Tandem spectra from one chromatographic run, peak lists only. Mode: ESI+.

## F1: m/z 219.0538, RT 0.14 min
<peak_mz>203.135 184.098 177.969 160.098 159.027 158.990 141.000 99.978 98.972 54.987</peak_mz>
<rel_int>12 2 2 2 30 29 2 2 100 4</rel_int>

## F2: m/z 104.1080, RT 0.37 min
<peak_mz>104.104 60.081 59.073 58.066 56.052</peak_mz>
<rel_int>100 38 2 24 1</rel_int>

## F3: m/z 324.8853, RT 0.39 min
<peak_mz>324.885 242.997 233.163 227.028 168.949 166.949 114.893 112.896 91.056 86.097</peak_mz>
<rel_int>100 24 86 10 37 97 53 15 28 35</rel_int>

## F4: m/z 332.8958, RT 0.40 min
<peak_mz>332.895 234.917 168.948 136.940</peak_mz>
<rel_int>33 78 5 100</rel_int>

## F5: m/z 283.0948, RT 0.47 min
<peak_mz>283.095 265.180 227.087 213.135 212.129 207.009 199.991 119.050 114.961 69.069</peak_mz>
<rel_int>100 11 10 7 7 5 5 8 8 4</rel_int>

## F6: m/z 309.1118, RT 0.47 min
<peak_mz>291.164 273.183 263.165 249.110 248.943 227.120 226.983 210.870 174.060 112.896</peak_mz>
<rel_int>32 26 39 42 70 25 25 27 47 100</rel_int>

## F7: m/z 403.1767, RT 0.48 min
<peak_mz>387.179 385.189 373.089 343.112 321.134 321.090 305.014 283.123 265.105 119.049</peak_mz>
<rel_int>54 96 67 38 44 68 36 46 93 100</rel_int>

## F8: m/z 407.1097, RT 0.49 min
<peak_mz>407.112 390.206 390.188 389.204 346.930 325.177 325.141 309.148 308.854 245.956</peak_mz>
<rel_int>100 7 23 7 10 9 11 6 7 10</rel_int>

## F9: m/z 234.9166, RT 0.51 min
<peak_mz>234.918 217.111 179.108 136.939 57.068</peak_mz>
<rel_int>26 1 5 100 2</rel_int>

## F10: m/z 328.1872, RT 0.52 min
<peak_mz>328.187 311.163 293.174 269.113 241.082 237.109 224.057 223.069 209.116 195.040</peak_mz>
<rel_int>100 17 1 27 2 2 3 20 3 2</rel_int>

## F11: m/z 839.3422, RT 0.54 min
<peak_mz>839.342 453.168 425.137</peak_mz>
<rel_int>16 100 35</rel_int>

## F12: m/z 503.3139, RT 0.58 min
<peak_mz>503.313 501.730 501.702 416.202 415.202 89.108 88.113 72.082</peak_mz>
<rel_int>100 1 1 1 1 33 16 16</rel_int>

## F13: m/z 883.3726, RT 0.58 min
<peak_mz>883.371 469.160 453.167 438.198 437.194</peak_mz>
<rel_int>23 15 100 1 3</rel_int>

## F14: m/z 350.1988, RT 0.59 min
<peak_mz>350.199 333.289 333.196 332.996 315.214 309.106 290.132 290.005 251.180 95.084</peak_mz>
<rel_int>100 14 36 29 21 14 24 13 13 20</rel_int>

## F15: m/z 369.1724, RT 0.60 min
<peak_mz>352.221 352.198 351.207 337.253 334.256 311.281 309.199 308.959 267.137 105.071</peak_mz>
<rel_int>83 100 42 33 57 47 62 39 44 83</rel_int>

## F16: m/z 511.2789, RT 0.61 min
<peak_mz>511.279 493.206 453.168 437.201 437.177 353.085 125.108 124.113 97.077 96.921</peak_mz>
<rel_int>100 1 86 9 6 4 4 1 45 2</rel_int>

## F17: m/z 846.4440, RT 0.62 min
<peak_mz>846.444 432.240 415.212 397.203 295.117 281.138 135.081 119.086</peak_mz>
<rel_int>26 53 100 2 2 6 3 10</rel_int>

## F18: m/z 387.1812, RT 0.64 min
<peak_mz>387.187 331.131 281.099 275.069 267.125 231.078 175.015 147.064 121.065 105.071</peak_mz>
<rel_int>100 32 2 4 4 2 12 2 9 49</rel_int>

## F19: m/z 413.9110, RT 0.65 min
<peak_mz>133.066 88.113</peak_mz>
<rel_int>7 100</rel_int>

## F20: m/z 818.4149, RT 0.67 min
<peak_mz>818.418 453.174 432.238 415.210 404.208 387.183 331.133 281.139 135.078 119.086</peak_mz>
<rel_int>37 2 48 100 8 27 3 6 3 9</rel_int>

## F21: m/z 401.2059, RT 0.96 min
<peak_mz>401.208 384.256 383.295 365.277 345.144 341.097 319.118 268.261 88.112 59.062</peak_mz>
<rel_int>100 2 2 3 2 3 2 2 5 44</rel_int>

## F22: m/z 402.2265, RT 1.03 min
<peak_mz>385.204 384.299 367.192 366.284 251.131 235.136 171.121 133.065 88.114 59.063</peak_mz>
<rel_int>37 8 6 12 67 21 8 100 8 11</rel_int>

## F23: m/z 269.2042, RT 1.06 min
<peak_mz>269.201 251.200 227.149 226.147 212.120 211.120 194.092 183.091 169.088 118.068</peak_mz>
<rel_int>80 4 5 100 5 70 5 7 4 4</rel_int>

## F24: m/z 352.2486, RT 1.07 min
<peak_mz>335.280 317.285 317.221 317.166 278.104 197.127 195.122 133.088 89.061 74.096</peak_mz>
<rel_int>100 8 5 5 6 9 34 17 5 46</rel_int>

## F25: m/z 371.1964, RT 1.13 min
<peak_mz>371.194 353.328 313.318 289.150 280.117 268.254 241.186 221.151 185.133 59.062</peak_mz>
<rel_int>100 16 12 15 9 9 7 8 10 72</rel_int>

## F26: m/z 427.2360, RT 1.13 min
<peak_mz>427.235 410.240 409.307 385.182 367.245 344.985 329.116 315.197 315.171 59.062</peak_mz>
<rel_int>100 2 2 4 1 1 4 1 2 14</rel_int>

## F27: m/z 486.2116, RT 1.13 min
<peak_mz>486.216 469.188 401.126 399.247 383.116 297.043 235.097 217.084 149.024 88.112</peak_mz>
<rel_int>54 100 6 4 68 4 19 6 9 29</rel_int>

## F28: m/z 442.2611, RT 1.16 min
<peak_mz>442.258 425.333 425.299 425.261 397.204 263.132 199.114 119.087 111.048 88.114</peak_mz>
<rel_int>75 11 7 13 100 18 5 12 5 9</rel_int>

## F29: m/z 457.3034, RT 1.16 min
<peak_mz>457.302 440.266 423.244 399.247 398.194 337.202 299.168 198.988 180.978 59.062</peak_mz>
<rel_int>100 12 3 6 2 3 3 7 6 15</rel_int>

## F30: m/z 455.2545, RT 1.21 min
<peak_mz>455.253 438.374 438.353 437.296 414.265 395.109 367.344 263.132 119.086 59.062</peak_mz>
<rel_int>100 2 11 2 5 2 2 2 3 43</rel_int>

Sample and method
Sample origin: Homo sapiens
Study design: Huh-7 (HuH-7 Lok) hepatoma cells with stable overexpression or shRNA knockdown of NAFLD-associated genes (GCKR, PPP1R3B, TM6SF2) were lipid-starved and loaded with oleic acid. Untargeted lipidomics compares each modified line with its vector or non-targeting control.
Strain: HuH-7 Lok
Time: 24 h
Medium: delipidated serum DMEM
Method: positive mode QTOF lipidomics
Material: cultured hepatoma cells
Genotype: non-targeting shRNA control
Treatment: oleic acid 200 uM
Title: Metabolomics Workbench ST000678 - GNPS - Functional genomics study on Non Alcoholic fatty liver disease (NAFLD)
